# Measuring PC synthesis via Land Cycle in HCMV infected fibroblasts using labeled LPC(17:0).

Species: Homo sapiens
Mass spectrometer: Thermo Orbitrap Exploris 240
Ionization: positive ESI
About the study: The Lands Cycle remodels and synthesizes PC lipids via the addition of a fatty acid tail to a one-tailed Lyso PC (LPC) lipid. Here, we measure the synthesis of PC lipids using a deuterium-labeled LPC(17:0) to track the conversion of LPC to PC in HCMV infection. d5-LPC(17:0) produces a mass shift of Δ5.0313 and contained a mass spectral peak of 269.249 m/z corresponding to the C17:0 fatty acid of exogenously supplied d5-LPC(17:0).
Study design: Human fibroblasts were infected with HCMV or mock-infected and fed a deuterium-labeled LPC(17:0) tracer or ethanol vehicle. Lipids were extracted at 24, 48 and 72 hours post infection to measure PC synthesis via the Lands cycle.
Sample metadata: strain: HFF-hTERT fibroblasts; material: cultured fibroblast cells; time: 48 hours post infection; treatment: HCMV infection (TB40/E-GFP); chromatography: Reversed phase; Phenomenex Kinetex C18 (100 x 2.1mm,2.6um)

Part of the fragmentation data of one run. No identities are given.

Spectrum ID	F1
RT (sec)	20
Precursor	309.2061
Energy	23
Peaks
82.6869,100
121.5773,100
81.2604,94
80.5702,92
105.1530,91
76.0253,90
141.8454,89
133.3447,88
59.2486,84
59.9087,83

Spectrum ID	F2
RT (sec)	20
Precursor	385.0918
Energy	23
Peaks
385.0907,100
257.0496,17
71.0553,15
204.0244,15

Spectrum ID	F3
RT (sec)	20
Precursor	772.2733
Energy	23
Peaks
712.2638,100
233.0911,78
414.4252,74
317.1010,71
89.8916,69

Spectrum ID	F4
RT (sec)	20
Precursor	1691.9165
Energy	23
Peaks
1541.8325,100
1264.7461,99
1291.0702,96
1326.6934,95
527.7579,90
517.5135,87
925.5629,87
369.2784,85
206.8774,80

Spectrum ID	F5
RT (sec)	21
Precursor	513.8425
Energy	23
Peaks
82.8107,100
60.1769,89
59.3917,86
81.7457,83
104.9460,82
61.8393,81
111.3129,81

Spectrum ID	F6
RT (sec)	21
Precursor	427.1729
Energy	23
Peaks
427.1736,100
61.8533,34
153.2952,31
396.4205,30
76.3609,28
216.2923,28
246.2911,28
55.4652,28
107.6680,28
74.6296,27
128.5482,27

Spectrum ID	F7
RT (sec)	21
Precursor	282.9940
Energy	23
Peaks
196.6763,100
170.2710,98
111.1431,96
69.3172,95
118.4945,94
51.4803,93
85.6944,93
68.6800,92
137.6949,89
85.3321,83

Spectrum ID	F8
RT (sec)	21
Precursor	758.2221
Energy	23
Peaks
299.0618,100
429.0888,58
503.1078,44
415.0372,41
359.0282,33
355.0703,32
281.0511,27
239.0955,19
221.0847,12
149.0450,10
167.0556,10
295.1037,9
225.0435,8
341.0180,8
80.9480,6
88.9782,5
250.0390,5
570.2137,4
379.7688,4

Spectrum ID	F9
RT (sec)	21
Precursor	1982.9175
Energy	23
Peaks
190.7897,100
986.2961,89
570.1809,85
210.9229,81
277.2428,81
851.9760,81
346.3627,80
575.0027,78
515.1404,76
204.4795,76

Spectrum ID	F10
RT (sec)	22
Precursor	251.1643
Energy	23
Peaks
251.1639,100
135.0803,45

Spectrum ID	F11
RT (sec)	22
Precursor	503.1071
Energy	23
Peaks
299.0623,100
415.0370,66
281.0497,51
308.8746,29
162.8183,27
344.9750,26
372.2242,24
233.0482,24

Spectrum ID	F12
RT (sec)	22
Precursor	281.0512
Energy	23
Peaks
281.0522,100
77.1116,54
162.0105,51
202.0022,50
64.0613,46

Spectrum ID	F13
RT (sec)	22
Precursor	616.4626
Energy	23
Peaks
273.9527,100
237.1341,97
300.7284,97
203.1433,95
140.9901,95
189.8983,95
108.9580,88

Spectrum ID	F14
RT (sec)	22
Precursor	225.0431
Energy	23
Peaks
225.0435,100
202.0655,56
124.0322,35
97.1204,33
98.0959,33
64.0586,30
89.8614,28

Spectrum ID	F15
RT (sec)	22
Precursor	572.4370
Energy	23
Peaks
202.0655,100
544.8125,73
297.9589,59
354.2944,57
535.0742,57
471.9750,57
354.7846,55
82.9340,54
295.1286,53

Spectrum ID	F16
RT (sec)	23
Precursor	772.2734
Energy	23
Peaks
740.1443,100
535.1650,94
250.9972,90
739.5558,89
250.1652,84
271.8713,83

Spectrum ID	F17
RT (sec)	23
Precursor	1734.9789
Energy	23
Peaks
1163.7039,100
1223.9380,98
488.9164,89
186.9029,88
906.5704,87
780.1122,83
1184.8262,81
703.2949,80
877.2606,79
362.5222,77
726.3680,77
1349.3711,76
186.1083,74
591.6882,74
353.8234,71
294.2564,65

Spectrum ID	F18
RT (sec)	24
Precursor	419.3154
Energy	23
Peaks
95.0684,100
73.1611,87
137.2792,85
61.3998,84
181.6245,76

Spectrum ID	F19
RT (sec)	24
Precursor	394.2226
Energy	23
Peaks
277.9285,100
235.7938,95
137.8253,93
237.0537,92
170.1020,80
76.0576,78
101.8709,77
67.0164,75

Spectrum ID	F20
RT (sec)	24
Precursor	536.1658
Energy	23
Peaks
299.0615,100
503.1056,40
415.0388,31
281.0501,31
108.1387,27
122.1636,22

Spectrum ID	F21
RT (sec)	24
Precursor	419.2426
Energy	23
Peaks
76.3248,100
274.8498,99
83.2829,98
122.2375,96
159.2863,96
59.2962,87
190.3408,86
288.3382,85
59.2341,85
207.7038,84
306.3893,83
71.4968,80
61.1902,77
95.1021,77

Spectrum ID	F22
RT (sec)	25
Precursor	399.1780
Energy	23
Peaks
399.1776,100
202.0655,5
58.7893,4
150.5710,3
150.4238,3
82.2740,3
68.6620,3
54.6609,3
59.5487,3
54.1488,3
95.5123,3
99.6098,3
165.7200,3
100.4924,3
124.4790,3

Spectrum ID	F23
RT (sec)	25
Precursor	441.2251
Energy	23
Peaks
441.2243,100
306.0104,5
103.0161,5

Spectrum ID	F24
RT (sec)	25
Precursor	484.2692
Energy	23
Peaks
484.2717,100
476.0995,62
344.2797,58
113.0718,55
136.0195,54
63.9095,48
131.1182,46

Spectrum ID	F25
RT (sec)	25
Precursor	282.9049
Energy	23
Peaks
57.9880,100
182.1135,97
72.8887,91
247.0078,90
97.0433,89

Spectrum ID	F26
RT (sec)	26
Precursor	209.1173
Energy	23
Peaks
209.1173,100
135.0804,74

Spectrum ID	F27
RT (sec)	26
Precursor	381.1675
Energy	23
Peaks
381.1672,100
219.2437,6
61.9782,6
105.0089,5

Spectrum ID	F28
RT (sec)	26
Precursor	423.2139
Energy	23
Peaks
423.2136,100
318.7613,10
240.2749,9
102.9010,9
68.9010,8
76.8809,8
140.8807,7

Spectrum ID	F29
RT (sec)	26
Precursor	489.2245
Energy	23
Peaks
489.2256,100
206.1995,8
116.9635,7
191.9856,7
383.3262,7
400.9855,7

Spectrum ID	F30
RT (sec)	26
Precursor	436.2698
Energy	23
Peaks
108.2488,100
195.5381,88
83.4322,88
164.4252,84
146.8614,84
73.4928,76
99.1507,73
113.8302,73
147.9915,72
169.0312,70
82.6639,67
55.5519,66

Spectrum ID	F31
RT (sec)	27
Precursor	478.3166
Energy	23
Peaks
114.0931,100
157.1718,97
87.0084,89
304.1642,89
56.9631,87

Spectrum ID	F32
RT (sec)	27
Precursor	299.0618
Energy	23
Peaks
225.1277,100
299.0613,87
87.9665,75
222.2430,69

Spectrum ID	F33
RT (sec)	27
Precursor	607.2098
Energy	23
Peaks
475.7232,100
239.0952,99
108.9669,93
587.9125,92
165.8852,92
68.9900,88

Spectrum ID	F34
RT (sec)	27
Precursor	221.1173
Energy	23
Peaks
221.1172,100
90.9766,26
60.0084,6

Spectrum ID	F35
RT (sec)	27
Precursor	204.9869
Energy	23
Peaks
204.9870,100
67.9159,11

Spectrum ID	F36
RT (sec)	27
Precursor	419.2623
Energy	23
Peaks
103.1094,100
221.8301,97
230.1182,97
264.2605,80

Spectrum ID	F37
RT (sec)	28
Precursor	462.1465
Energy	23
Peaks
52.9776,100
249.8078,92
394.1765,89
341.7817,88
90.0110,85
50.9706,83
250.7531,77

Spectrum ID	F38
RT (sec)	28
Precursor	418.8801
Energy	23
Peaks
75.0676,100
56.9991,93
374.2978,89
361.2564,84
339.2310,83
124.0389,82

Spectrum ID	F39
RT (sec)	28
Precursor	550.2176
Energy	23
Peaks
327.2617,100
284.1716,97
248.9182,92
351.8503,92
176.0448,90
234.1050,87
472.4924,85
74.0961,84
139.8643,83
153.8887,81
270.2242,79

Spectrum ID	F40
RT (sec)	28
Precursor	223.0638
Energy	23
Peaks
223.0638,100
87.9323,13
169.0629,12
218.0040,12
